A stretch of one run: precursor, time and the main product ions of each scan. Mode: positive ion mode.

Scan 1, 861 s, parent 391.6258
No.	Peak m/z	relative abundance
1	112.9322	28
2	149.0035	1000
3	150.0151	111
4	166.9855	316
5	167.9765	13
6	259.7178	25
7	260.2635	33
8	260.7745	39
9	279.0581	422
10	279.8831	34
11	281.0901	19
12	375.2272	23

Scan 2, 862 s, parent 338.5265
No.	Peak m/z	relative abundance
1	106.0796	101
2	111.0284	67
3	134.0821	1000
4	135.0396	126
5	156.0316	87
6	163.1467	90
7	176.9953	76
8	210.0288	81
9	226.1175	98
10	229.8032	72
11	241.0162	103
12	253.0989	113
13	256.2526	156
14	263.1972	195
15	266.0867	346
16	267.1528	650
17	268.0690	261
18	280.1943	159
19	281.1347	91
20	282.0983	132
21	283.2904	68
22	321.1242	141

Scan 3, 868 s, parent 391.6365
No.	Peak m/z	relative abundance
1	113.1031	88
2	147.1285	40
3	149.0027	1000
4	149.9968	49
5	167.0108	201
6	211.0753	41
7	227.1528	36
8	235.0833	52
9	237.1991	47
10	247.0350	36
11	253.1308	37
12	260.8452	46
13	265.1566	37
14	267.1368	116
15	268.1537	897
16	269.1511	222
17	279.0508	320
18	289.0884	69
19	307.1278	44
20	321.1964	37
21	335.2394	35
22	375.2628	35

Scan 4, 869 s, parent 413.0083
No.	Peak m/z	relative abundance
1	173.0741	26
2	201.0611	31
3	251.1313	28
4	259.2090	43
5	267.1372	46
6	268.1501	68
7	269.1574	143
8	270.1630	36
9	283.2356	29
10	285.2061	29
11	287.2319	49
12	291.1320	21
13	297.1741	27
14	301.1182	36
15	309.1874	44
16	323.2513	24
17	335.2443	74
18	375.3055	32
19	383.3243	46
20	393.2613	1000
21	394.2582	337
22	395.2513	40

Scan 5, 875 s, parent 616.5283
No.	Peak m/z	relative abundance
1	300.3183	84
2	317.1495	99
3	319.2756	113
4	335.1821	236
5	336.2018	65
6	337.1397	87
7	360.1786	194
8	360.3667	111
9	543.3993	65
10	552.4943	844
11	553.4546	1000
12	554.4531	282
13	555.4302	199
14	556.3365	80
15	579.3721	121
16	596.4304	561
17	597.4425	645
18	598.4268	404
19	599.2410	213
20	599.4896	133
21	600.3214	121
22	614.5131	104

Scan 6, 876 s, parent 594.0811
No.	Peak m/z	relative abundance
1	255.0820	154
2	269.1700	88
3	270.2863	58
4	271.1406	54
5	284.2887	47
6	312.1675	53
7	313.1465	280
8	314.2078	86
9	330.2381	47
10	331.3016	47
11	534.4932	968
12	535.5026	338
13	546.3965	60
14	549.2344	52
15	550.2350	48
16	556.4165	74
17	566.4471	147
18	574.4502	1000
19	575.4349	385
20	576.4279	276
21	577.1907	93
22	577.5027	112

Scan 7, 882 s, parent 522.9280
No.	Peak m/z	relative abundance
1	158.9901	12
2	199.1156	10
3	223.0052	10
4	228.8971	15
5	267.2720	11
6	268.2090	17
7	270.2720	614
8	271.2676	134
9	281.1164	14
10	296.3007	32
11	298.3404	1000
12	299.3603	240
13	300.2574	34
14	355.9285	11
15	464.2870	15
16	477.1157	11
17	491.0219	18
18	507.3034	11

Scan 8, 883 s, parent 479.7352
No.	Peak m/z	relative abundance
1	197.0670	1000
2	198.1723	62
3	223.0411	62
4	233.0763	64
5	239.1065	63
6	241.2202	61
7	320.9915	111
8	337.2002	98
9	349.2408	61
10	361.2405	72
11	363.1781	79
12	365.0531	65
13	393.3132	74
14	394.3042	60
15	409.2409	70
16	420.4364	59
17	421.3802	105
18	433.2987	97
19	451.3324	63
20	461.3760	120
21	462.3831	226
22	463.2465	155

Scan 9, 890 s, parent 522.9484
No.	Peak m/z	relative abundance
1	270.3081	930
2	271.2062	148
3	298.3311	1000
4	299.2935	158
5	365.3190	54
6	404.2093	51
7	417.1660	57
8	425.6781	55
9	435.2916	48
10	454.4619	51
11	461.3365	83
12	464.2120	64
13	464.4181	67
14	475.3437	135
15	476.2557	51
16	490.5218	70
17	491.2094	66
18	504.3655	218
19	504.9551	83
20	505.3107	149
21	505.5626	77
22	506.5123	76

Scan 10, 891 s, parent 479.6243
No.	Peak m/z	relative abundance
1	197.0801	1000
2	228.1165	171
3	239.1759	105
4	283.0533	130
5	308.1880	112
6	322.1941	111
7	348.9701	120
8	355.1824	192
9	367.1239	152
10	373.0843	108
11	405.1237	176
12	405.3023	176
13	406.2339	175
14	419.2177	211
15	420.3200	204
16	432.4605	135
17	433.3797	114
18	452.3647	127
19	460.2543	433
20	461.2754	478
21	462.2645	376
22	463.3900	206

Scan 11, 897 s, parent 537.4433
No.	Peak m/z	relative abundance
1	197.0998	160
2	198.0155	23
3	209.0843	19
4	212.9960	43
5	255.0990	1000
6	256.1035	114
7	257.0865	487
8	258.0383	112
9	259.1074	23
10	284.2055	44
11	297.3190	28
12	298.3387	28
13	373.2998	15
14	374.2208	35
15	417.2863	21
16	433.2666	24
17	434.3593	29
18	479.2796	17
19	491.0204	21
20	491.4160	81
21	492.3841	19
22	503.2498	16

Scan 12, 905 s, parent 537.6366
No.	Peak m/z	relative abundance
1	155.0212	65
2	197.1044	219
3	213.0147	80
4	213.9947	81
5	255.0923	1000
6	256.1297	116
7	257.0975	288
8	258.0407	115
9	326.2405	31
10	328.1174	30
11	354.1791	32
12	425.4593	35
13	473.0105	36
14	476.3657	59
15	502.5339	183
16	503.4110	57
17	505.0974	42
18	509.3411	31
19	518.5244	218
20	520.4440	185
21	521.6473	75
22	527.2729	36

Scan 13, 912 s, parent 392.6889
No.	Peak m/z	relative abundance
1	148.9592	147
2	171.0036	86
3	173.1060	580
4	174.0449	90
5	199.0916	85
6	211.0837	125
7	213.1005	79
8	225.0235	105
9	231.2011	149
10	241.1071	74
11	251.0570	115
12	265.1108	986
13	266.1045	1000
14	267.1206	615
15	268.0872	193
16	279.1113	107
17	281.1960	75
18	295.1946	94
19	307.1110	91
20	309.1774	81
21	321.1797	80
22	373.2385	106

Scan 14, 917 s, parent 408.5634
No.	Peak m/z	relative abundance
1	196.0744	83
2	226.1677	324
3	240.1085	190
4	241.1154	57
5	242.1305	81
6	268.1059	303
7	294.1791	114
8	308.1424	72
9	322.1988	123
10	323.2487	78
11	338.1797	86
12	350.2263	1000
13	351.2706	250
14	352.3202	58
15	364.2152	308
16	365.3443	155
17	366.2673	1000
18	367.2510	125
19	380.2614	370
20	381.2133	110
21	390.2840	353
22	391.2979	154

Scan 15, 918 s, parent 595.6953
No.	Peak m/z	relative abundance
1	213.0177	22
2	255.1268	291
3	256.1910	22
4	271.0956	224
5	272.1461	20
6	273.2120	12
7	313.1477	1000
8	314.1418	180
9	315.1775	11
10	535.4864	13
11	549.4917	11
12	558.4282	10

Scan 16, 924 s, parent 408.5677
No.	Peak m/z	relative abundance
1	188.0812	91
2	226.1141	306
3	240.1929	199
4	250.1125	67
5	255.1710	75
6	268.1461	241
7	282.1179	63
8	283.1748	52
9	294.1700	52
10	308.2318	96
11	322.2442	93
12	350.2664	1000
13	351.2828	374
14	352.2464	82
15	364.2880	370
16	365.2725	125
17	366.2860	860
18	367.2639	183
19	380.2738	431
20	381.2924	103
21	390.2865	371
22	391.2717	156

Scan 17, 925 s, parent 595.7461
No.	Peak m/z	relative abundance
1	213.0995	46
2	255.1243	246
3	256.0346	17
4	271.1107	154
5	281.9945	12
6	303.2097	10
7	311.1749	28
8	313.1575	1000
9	314.1479	137
10	315.2510	42
11	356.9283	13
12	358.2094	10
13	439.2723	14
14	467.2406	13
15	516.1214	12
16	534.4153	11
17	552.4598	14
18	576.4023	49
19	577.3955	23
20	578.3500	19
21	578.6868	16
22	579.1906	24

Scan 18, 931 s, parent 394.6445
No.	Peak m/z	relative abundance
1	114.9941	11
2	119.0688	33
3	121.1155	14
4	134.0868	1000
5	135.0725	86
6	136.0529	15
7	170.0820	13
8	211.1460	17
9	252.1879	26
10	269.2478	10
11	282.1776	59
12	308.2590	17
13	322.2847	413
14	323.2334	398
15	324.2196	82
16	337.3666	12
17	351.2404	10

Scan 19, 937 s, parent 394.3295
No.	Peak m/z	relative abundance
1	134.0912	76
2	173.1240	27
3	185.0281	28
4	199.0829	83
5	211.1087	81
6	213.0882	31
7	225.1615	22
8	227.1253	27
9	241.1452	34
10	251.1037	78
11	252.1312	22
12	253.1484	29
13	267.1361	208
14	268.1161	1000
15	269.1497	383
16	270.1307	45
17	283.1669	23
18	291.1175	36
19	309.1566	79
20	323.2529	55
21	335.2268	122
22	375.2799	39

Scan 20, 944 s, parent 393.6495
No.	Peak m/z	relative abundance
1	134.0722	249
2	173.1180	43
3	199.0833	56
4	211.1189	79
5	213.1217	39
6	223.1049	30
7	249.0874	30
8	251.1242	105
9	252.1544	38
10	267.1404	234
11	268.1493	1000
12	269.1345	388
13	270.1349	75
14	283.2780	51
15	291.1482	39
16	309.1803	61
17	322.2313	92
18	323.2375	110
19	335.1752	131
20	336.2546	48
21	337.2393	28
22	375.2839	55

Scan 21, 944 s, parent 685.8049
No.	Peak m/z	relative abundance
1	330.9272	404
2	371.0655	565
3	389.3030	498
4	429.2316	705
5	503.2105	748
6	515.4119	1000
7	546.4659	562
8	562.1802	580
9	563.2405	482
10	609.3973	634
11	624.2722	456
12	630.6824	504
13	631.8659	712
14	641.2408	415
15	645.8971	584
16	647.3967	524
17	663.4907	707
18	666.4634	394
19	675.4282	582
20	679.0844	767
21	681.4292	929
22	683.4441	648

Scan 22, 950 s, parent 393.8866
No.	Peak m/z	relative abundance
1	134.1157	445
2	135.1095	57
3	185.0784	34
4	187.0664	43
5	199.1394	83
6	211.1275	91
7	213.0759	55
8	227.1383	42
9	241.1496	40
10	251.1028	66
11	265.1274	39
12	267.1190	133
13	268.1473	1000
14	269.1425	427
15	270.1150	38
16	309.1227	49
17	322.2331	122
18	323.2386	140
19	335.2098	199
20	336.3182	39
21	337.3228	68
22	375.2591	64

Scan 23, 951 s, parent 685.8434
No.	Peak m/z	relative abundance
1	313.1109	82
2	329.1967	150
3	330.1516	79
4	371.2021	323
5	387.1764	231
6	428.1652	66
7	428.8795	52
8	429.2881	1000
9	430.1700	201
10	431.2934	109
11	433.2940	49
12	489.2651	92
13	515.2180	72
14	515.4127	76
15	528.7427	58
16	575.4822	49
17	575.7779	43
18	576.5845	47
19	586.3655	54
20	620.3347	79
21	622.3657	43
22	643.9285	133

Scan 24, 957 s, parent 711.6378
No.	Peak m/z	relative abundance
1	271.0810	15
2	313.1631	13
3	329.1462	125
4	330.1290	13
5	371.2038	382
6	372.2013	69
7	373.1654	14
8	387.1953	227
9	388.1508	40
10	389.1787	10
11	427.1789	15
12	429.2428	1000
13	430.2477	181
14	431.1923	25
15	664.3315	15
16	665.3884	12
17	666.3768	13
18	709.4260	16

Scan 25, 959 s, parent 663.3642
No.	Peak m/z	relative abundance
1	297.2798	291
2	298.2341	56
3	336.1406	136
4	405.1156	135
5	449.2781	99
6	489.3626	349
7	490.3293	95
8	495.2584	235
9	496.2856	196
10	503.3140	97
11	549.2914	269
12	551.2474	893
13	552.3535	377
14	605.2536	50
15	607.2846	1000
16	608.2875	359
17	617.2448	101
18	643.3121	67
19	645.4337	70
20	647.4026	102
21	653.3397	49
22	661.3755	51

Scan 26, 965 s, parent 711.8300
No.	Peak m/z	relative abundance
1	255.1722	15
2	297.1467	13
3	313.1561	25
4	329.1329	115
5	331.0889	18
6	371.1927	343
7	371.7186	13
8	372.2377	76
9	373.0665	14
10	387.1885	212
11	388.2357	61
12	389.2932	20
13	429.2398	1000
14	430.2092	174
15	430.3781	37
16	431.2691	20
17	479.3566	17
18	647.4781	12
19	665.4207	11
20	674.3427	10

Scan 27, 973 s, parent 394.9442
No.	Peak m/z	relative abundance
1	134.0906	767
2	173.1033	152
3	185.0897	86
4	199.0359	101
5	213.0821	80
6	251.1432	218
7	253.1024	140
8	267.1387	270
9	268.1396	1000
10	269.1167	607
11	282.1419	181
12	283.1719	93
13	309.2141	105
14	311.1926	259
15	322.1669	173
16	323.1962	348
17	324.2203	89
18	335.1847	175
19	349.2012	80
20	375.2778	224
21	377.2417	266
22	378.3250	104

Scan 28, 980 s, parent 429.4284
No.	Peak m/z	relative abundance
1	137.0448	49
2	148.9914	103
3	150.1156	44
4	163.0859	299
5	165.0641	1000
6	166.0556	115
7	175.0546	110
8	177.0445	48
9	191.0295	149
10	201.0927	61
11	203.1266	48
12	205.0735	197
13	219.0446	95
14	301.0853	58
15	311.1810	53
16	383.3029	92
17	387.2927	47
18	401.3389	294
19	402.2910	86
20	410.3277	85
21	411.3278	130
22	421.2087	51

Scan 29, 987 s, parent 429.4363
No.	Peak m/z	relative abundance
1	149.0833	204
2	163.0510	267
3	165.0906	1000
4	199.1359	199
5	203.0060	192
6	205.0518	356
7	220.0120	207
8	228.0218	208
9	234.1595	212
10	260.9173	225
11	261.1762	503
12	301.1342	334
13	384.3162	255
14	388.3030	219
15	393.2740	214
16	394.2091	199
17	401.2595	320
18	409.3305	294
19	410.2914	387
20	411.2056	542
21	412.1214	309
22	412.3240	196

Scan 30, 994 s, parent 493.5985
No.	Peak m/z	relative abundance
1	265.2962	11
2	269.0704	155
3	270.0796	14
4	381.2143	1000
5	382.1976	224
6	383.1531	11
7	462.2876	11

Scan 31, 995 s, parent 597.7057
No.	Peak m/z	relative abundance
1	250.1656	134
2	255.1192	236
3	269.1783	99
4	271.1354	90
5	313.1601	340
6	314.2330	525
7	315.1082	146
8	317.0524	80
9	322.2670	99
10	340.2028	104
11	342.2347	114
12	536.4742	205
13	537.3726	139
14	550.4300	85
15	551.3608	144
16	567.8873	84
17	578.4620	1000
18	579.4609	493
19	580.4117	319
20	581.2740	96
21	587.3756	93
22	588.3246	97

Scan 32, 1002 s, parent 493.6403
No.	Peak m/z	relative abundance
1	243.1783	48
2	269.0621	101
3	270.0382	55
4	326.9418	29
5	351.1326	27
6	354.1982	32
7	363.2180	38
8	366.3341	26
9	381.2155	1000
10	382.2605	269
11	393.1612	51
12	421.1811	33
13	423.1723	29
14	432.2287	29
15	433.2411	24
16	437.7071	34
17	447.3061	34
18	448.2111	35
19	452.1775	59
20	474.4196	28
21	476.3559	53
22	477.2742	44

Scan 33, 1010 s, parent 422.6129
No.	Peak m/z	relative abundance
1	120.0854	14
2	134.0774	297
3	135.0480	22
4	148.0956	111
5	195.0640	19
6	210.1163	27
7	239.0858	32
8	250.0603	13
9	252.1872	13
10	296.2736	44
11	297.2336	13
12	308.3116	16
13	321.1333	15
14	322.1915	143
15	323.2712	38
16	336.2433	1000
17	337.2345	364
18	338.2593	83
19	350.3017	127
20	351.2532	66
21	364.1747	25
22	404.2754	13

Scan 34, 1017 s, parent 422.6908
No.	Peak m/z	relative abundance
1	120.0994	14
2	134.0687	152
3	148.1103	80
4	162.0844	32
5	195.1049	29
6	296.2315	36
7	297.2244	12
8	308.2902	16
9	322.2592	81
10	323.2018	60
11	336.2455	1000
12	337.2606	321
13	338.2375	36
14	350.2870	85
15	351.1860	58
16	352.3076	14
17	363.0153	11
18	364.3511	19
19	365.2970	11
20	376.9837	14
21	379.2711	11
22	407.1889	12

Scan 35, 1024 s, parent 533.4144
No.	Peak m/z	relative abundance
1	195.0445	635
2	251.0058	141
3	270.1718	51
4	279.2071	336
5	293.2708	110
6	339.2398	138
7	349.1069	147
8	350.1541	58
9	361.2343	104
10	437.2586	58
11	450.3466	75
12	461.2112	48
13	487.2647	69
14	491.3568	48
15	504.1239	52
16	514.4095	180
17	515.1025	58
18	515.4668	1000
19	516.4154	498
20	517.3922	57
21	517.6170	61
22	531.3353	938

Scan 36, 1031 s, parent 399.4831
No.	Peak m/z	relative abundance
1	130.1154	500
2	217.0590	997
3	229.1355	372
4	232.2086	500
5	259.2354	308
6	270.1262	412
7	295.1924	311
8	296.3134	540
9	299.0512	439
10	311.2029	309
11	315.2177	304
12	327.3388	1000
13	339.1521	290
14	347.6780	318
15	354.2565	453
16	370.2019	360
17	380.2548	650
18	381.3265	854
19	386.9594	350
20	390.8348	380
21	393.2122	425
22	397.1779	291

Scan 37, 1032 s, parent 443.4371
No.	Peak m/z	relative abundance
1	261.1281	1000
2	273.0682	156
3	274.1580	274
4	287.1283	152
5	314.2184	145
6	315.1537	616
7	329.2095	241
8	357.2097	168
9	385.1417	182
10	387.3133	156
11	388.3032	153
12	398.1968	165
13	399.3039	170
14	401.3069	239
15	407.2958	190
16	407.8346	152
17	415.2481	151
18	423.2800	194
19	424.2842	450
20	425.3860	458
21	427.2643	250
22	441.3261	171

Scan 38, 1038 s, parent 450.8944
No.	Peak m/z	relative abundance
1	134.1065	425
2	190.1297	750
3	191.1336	115
4	194.0501	78
5	210.0985	170
6	235.0443	62
7	239.1154	74
8	250.1163	79
9	306.2010	448
10	307.2125	85
11	308.2141	72
12	312.3715	165
13	321.1274	59
14	322.2106	1000
15	323.2045	147
16	337.2028	100
17	338.2668	170
18	339.3218	88
19	378.2740	229
20	379.2682	236
21	394.2975	246
22	435.1708	65

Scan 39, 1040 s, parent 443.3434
No.	Peak m/z	relative abundance
1	173.0339	208
2	187.0155	213
3	227.0540	202
4	245.0851	292
5	261.1098	1000
6	275.1311	326
7	281.1063	338
8	303.1385	307
9	308.0999	201
10	311.1953	349
11	313.0826	367
12	315.1980	559
13	341.0504	199
14	385.2208	205
15	397.0161	254
16	399.1612	211
17	413.3385	277
18	415.2464	258
19	423.3819	317
20	425.2632	856
21	427.3292	271
22	428.8030	231

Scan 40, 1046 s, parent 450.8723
No.	Peak m/z	relative abundance
1	134.1060	447
2	190.1005	612
3	191.1669	306
4	239.0445	285
5	310.2295	179
6	311.2068	203
7	312.3049	704
8	322.1910	1000
9	323.1810	256
10	324.1285	214
11	326.2056	195
12	337.1429	460
13	338.1132	178
14	351.2833	233
15	368.3911	175
16	378.2732	221
17	379.3516	393
18	391.2353	172
19	399.3602	262
20	401.3794	153
21	432.3351	410
22	435.3430	161

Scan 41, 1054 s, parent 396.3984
No.	Peak m/z	relative abundance
1	130.1297	800
2	131.1291	103
3	134.0615	486
4	135.0502	136
5	142.9690	86
6	269.1315	204
7	270.1862	83
8	282.2281	117
9	284.2759	116
10	311.1453	295
11	323.1752	386
12	324.2237	207
13	328.7095	134
14	339.1620	153
15	340.3534	1000
16	341.3350	305
17	342.4240	83
18	349.1884	326
19	377.2731	441
20	378.2235	252
21	379.2376	103
22	394.3268	426

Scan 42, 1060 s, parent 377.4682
No.	Peak m/z	relative abundance
1	155.1090	79
2	157.0457	68
3	183.1382	187
4	185.1142	92
5	197.1120	75
6	199.0966	58
7	209.1087	91
8	213.1769	73
9	223.1449	108
10	225.0903	76
11	227.1361	116
12	237.1477	99
13	251.1465	397
14	252.1075	73
15	253.1952	227
16	254.1120	65
17	269.1387	84
18	283.1660	156
19	293.1674	1000
20	294.1827	198
21	297.1682	119
22	307.1742	194

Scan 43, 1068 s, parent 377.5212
No.	Peak m/z	relative abundance
1	159.1032	133
2	183.0289	89
3	197.0917	92
4	209.1622	146
5	213.1401	282
6	227.0653	99
7	237.0932	123
8	243.1092	87
9	251.1156	506
10	252.1696	135
11	253.1361	167
12	279.2704	154
13	283.1486	137
14	293.1778	1000
15	297.1882	189
16	307.1928	189
17	308.8233	97
18	311.2657	99
19	321.1273	87
20	331.0251	101
21	364.1479	136
22	374.7810	96

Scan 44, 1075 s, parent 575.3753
No.	Peak m/z	relative abundance
1	171.0566	527
2	233.1384	430
3	242.1469	415
4	263.2280	632
5	265.1488	560
6	337.1677	440
7	359.1670	407
8	389.4282	524
9	393.1477	411
10	405.2318	467
11	481.4048	399
12	508.7001	478
13	517.4368	872
14	544.2656	474
15	545.2520	399
16	547.3397	488
17	550.1170	418
18	554.9186	1000
19	556.0052	785
20	557.2130	460
21	564.6246	713
22	565.4771	668

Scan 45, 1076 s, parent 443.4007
No.	Peak m/z	relative abundance
1	236.1566	725
2	252.0319	484
3	255.0588	512
4	287.1096	536
5	295.0604	641
6	302.1225	520
7	311.0743	554
8	313.1349	625
9	314.1849	897
10	315.2115	896
11	324.1781	473
12	337.0874	448
13	387.2186	1000
14	392.2850	626
15	394.2574	498
16	394.7047	753
17	407.7332	629
18	408.2468	810
19	413.2412	497
20	415.8240	481
21	421.2405	694
22	432.1820	579

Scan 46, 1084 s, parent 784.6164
No.	Peak m/z	relative abundance
1	317.0844	676
2	467.3230	677
3	529.2922	777
4	599.4410	969
5	680.9343	707
6	722.5866	669
7	729.4142	996
8	734.0845	632
9	736.4810	684
10	742.8582	617
11	748.9288	679
12	752.0880	707
13	755.9703	831
14	757.4690	649
15	761.5554	970
16	762.7927	719
17	764.2929	673
18	765.6061	991
19	766.3770	609
20	767.4014	1000
21	772.2800	794
22	774.7964	704

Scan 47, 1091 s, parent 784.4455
No.	Peak m/z	relative abundance
1	449.3991	590
2	501.2230	661
3	529.5087	515
4	677.5541	556
5	704.6448	532
6	724.1683	595
7	732.5069	519
8	735.3852	582
9	737.5569	616
10	738.3695	1000
11	740.7443	648
12	745.6237	627
13	762.1837	932
14	763.5865	618
15	764.2805	961
16	764.9495	705
17	765.7538	756
18	766.6183	935
19	767.7008	635
20	770.2570	645
21	772.2576	581
22	778.9008	544

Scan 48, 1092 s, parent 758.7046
No.	Peak m/z	relative abundance
1	554.1791	499
2	621.2545	618
3	664.3815	1000
4	665.2607	495
5	666.3184	391
6	683.1883	392
7	693.8732	401
8	711.3959	988
9	716.5043	781
10	722.0804	423
11	726.2559	735
12	730.4095	394
13	736.1033	539
14	738.2914	928
15	739.4427	874
16	740.2783	406
17	740.5696	410
18	741.3733	454
19	747.4593	646
20	748.0831	398
21	749.0026	989
22	752.4285	500

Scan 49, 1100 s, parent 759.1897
No.	Peak m/z	relative abundance
1	573.4762	459
2	614.7644	260
3	693.8031	256
4	699.9800	362
5	702.1238	275
6	711.1987	349
7	711.5865	634
8	712.2136	324
9	713.5554	245
10	715.6354	249
11	716.3405	470
12	718.0981	263
13	724.8049	372
14	729.3652	291
15	735.3774	338
16	739.4048	1000
17	739.8602	369
18	740.4580	251
19	747.7639	497
20	748.4462	350
21	750.7733	461
22	755.3023	263

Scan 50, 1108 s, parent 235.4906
No.	Peak m/z	relative abundance
1	131.0690	337
2	135.1240	124
3	144.0773	151
4	147.1052	362
5	157.0838	451
6	159.0668	942
7	161.0695	188
8	165.0315	130
9	175.0857	662
10	176.1622	319
11	179.0720	131
12	185.0571	318
13	189.0793	798
14	189.9146	135
15	191.1143	983
16	193.0596	177
17	201.9844	207
18	203.0200	1000
19	205.1130	130
20	207.0394	203
21	217.0250	312
22	218.9194	122

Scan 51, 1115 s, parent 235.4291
No.	Peak m/z	relative abundance
1	131.0068	78
2	133.0953	70
3	135.0917	149
4	144.0493	134
5	147.0127	252
6	151.0860	110
7	157.1138	413
8	159.0654	732
9	175.0398	207
10	176.1276	320
11	179.0950	177
12	185.1390	236
13	189.0687	666
14	191.1295	1000
15	193.0952	195
16	203.0233	343
17	203.1667	81
18	207.0463	167
19	217.0229	671
20	219.9771	79
21	220.9489	92
22	233.8744	74

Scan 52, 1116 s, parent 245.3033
No.	Peak m/z	relative abundance
1	120.0259	131
2	161.2047	52
3	170.9549	67
4	172.9508	1000
5	173.9580	54
6	181.0326	46
7	184.0201	85
8	184.9129	78
9	200.9772	40
10	202.0054	74
11	202.8492	110
12	203.8093	38
13	213.1349	45
14	215.1859	85
15	217.0794	101
16	221.8261	75
17	224.0482	65
18	226.8855	81
19	228.8658	108
20	229.9915	75
21	236.0361	42
22	242.8983	49

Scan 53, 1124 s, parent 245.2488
No.	Peak m/z	relative abundance
1	119.9984	169
2	131.0177	70
3	170.9738	50
4	172.9892	1000
5	184.0412	57
6	184.9633	36
7	188.0847	33
8	196.0154	35
9	202.0789	60
10	202.8477	69
11	215.0435	46
12	216.1145	48
13	217.0788	167
14	221.9162	82
15	224.8656	38
16	229.0213	78
17	235.9967	36
18	239.9292	38

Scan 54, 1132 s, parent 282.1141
No.	Peak m/z	relative abundance
1	107.1457	94
2	109.1139	90
3	121.1088	128
4	124.9961	126
5	135.0775	143
6	149.1367	154
7	151.1227	151
8	167.1238	95
9	180.0037	118
10	195.0764	92
11	218.9274	89
12	220.0490	216
13	221.9549	108
14	241.7725	96
15	245.1128	88
16	246.8529	90
17	247.1832	1000
18	248.1408	117
19	249.0275	116
20	253.9287	96
21	263.1078	214
22	265.1879	693

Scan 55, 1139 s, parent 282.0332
No.	Peak m/z	relative abundance
1	100.0465	103
2	111.0776	88
3	121.0586	97
4	129.1336	116
5	135.0140	147
6	149.0956	81
7	163.1874	173
8	167.0835	146
9	177.1569	81
10	180.0004	114
11	181.0594	101
12	205.0825	98
13	220.0835	124
14	220.9655	162
15	221.9422	115
16	241.8944	88
17	245.2103	139
18	247.1826	634
19	259.8041	118
20	263.1373	188
21	265.2070	1000
22	279.7768	85

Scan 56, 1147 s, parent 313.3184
No.	Peak m/z	relative abundance
1	109.1315	1000
2	123.0636	502
3	125.0723	96
4	137.0521	143
5	151.0576	160
6	201.1036	193
7	203.1985	106
8	219.2120	195
9	221.1782	125
10	238.1158	145
11	243.1612	102
12	249.0081	112
13	251.9358	110
14	255.1680	147
15	257.1596	452
16	258.1471	98
17	266.8763	130
18	280.9666	125
19	290.9904	145
20	293.1683	292
21	294.2293	150
22	294.9592	139

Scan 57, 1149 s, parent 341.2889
No.	Peak m/z	relative abundance
1	109.1122	1000
2	111.1007	222
3	122.8422	179
4	123.0379	462
5	124.0611	137
6	137.0689	227
7	179.1065	192
8	208.1786	187
9	249.2272	316
10	265.2207	367
11	266.2104	154
12	267.2045	139
13	279.0652	146
14	281.0442	147
15	283.2357	304
16	285.3197	209
17	312.1345	289
18	318.9916	184
19	321.3133	146
20	322.2669	215
21	325.2112	146
22	332.1156	139

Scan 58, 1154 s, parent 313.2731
No.	Peak m/z	relative abundance
1	103.0598	309
2	109.1205	713
3	111.1017	533
4	123.1124	509
5	135.1670	308
6	137.1106	322
7	235.9272	374
8	237.1381	363
9	239.1026	423
10	240.1969	384
11	257.2344	610
12	258.2152	245
13	266.9907	354
14	269.2064	473
15	272.7719	255
16	278.9910	277
17	283.7769	258
18	287.1043	360
19	289.7032	1000
20	291.7197	251
21	293.8368	460
22	297.0588	285

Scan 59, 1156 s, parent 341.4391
No.	Peak m/z	relative abundance
1	109.0688	280
2	111.0485	498
3	123.0824	555
4	136.8660	255
5	167.9594	265
6	185.1158	233
7	199.0835	202
8	229.1625	334
9	248.1810	206
10	280.9252	308
11	285.2684	1000
12	286.1215	292
13	294.8168	238
14	301.0216	214
15	302.0540	274
16	316.7470	270
17	322.2068	589
18	323.1297	345
19	324.2042	616
20	325.2875	312
21	337.8971	212
22	339.8688	342

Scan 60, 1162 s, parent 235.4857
No.	Peak m/z	relative abundance
1	131.0832	114
2	139.0664	181
3	147.0486	327
4	151.0969	198
5	159.0797	822
6	175.0505	478
7	176.0252	200
8	176.2123	121
9	179.0954	233
10	185.0930	377
11	189.0677	1000
12	191.1122	583
13	191.9075	112
14	193.1000	183
15	202.0308	134
16	203.0468	951
17	206.9152	299
18	207.1808	178
19	214.9591	139
20	215.8084	214
21	217.0560	273
22	218.9241	175

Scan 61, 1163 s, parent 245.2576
No.	Peak m/z	relative abundance
1	120.0806	1000
2	132.8964	93
3	141.0219	208
4	141.9281	69
5	147.1467	382
6	161.0050	149
7	163.0896	240
8	172.9324	500
9	175.1459	56
10	203.9398	247
11	212.8661	71
12	217.0717	297
13	221.8825	192
14	222.8518	56
15	223.8968	123
16	226.8919	393
17	227.8071	181
18	228.9698	61
19	242.9772	109

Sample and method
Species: Fungi
MS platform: amaZon X
Preparation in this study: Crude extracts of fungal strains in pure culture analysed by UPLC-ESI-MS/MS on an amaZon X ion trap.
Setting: root endosphere isolate
Material: crude extract of pure fungal culture
Method: UPLC-ESI-MS/MS, amaZon X
Project: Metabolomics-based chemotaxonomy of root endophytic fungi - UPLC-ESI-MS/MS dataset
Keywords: Endophytes, Fungi
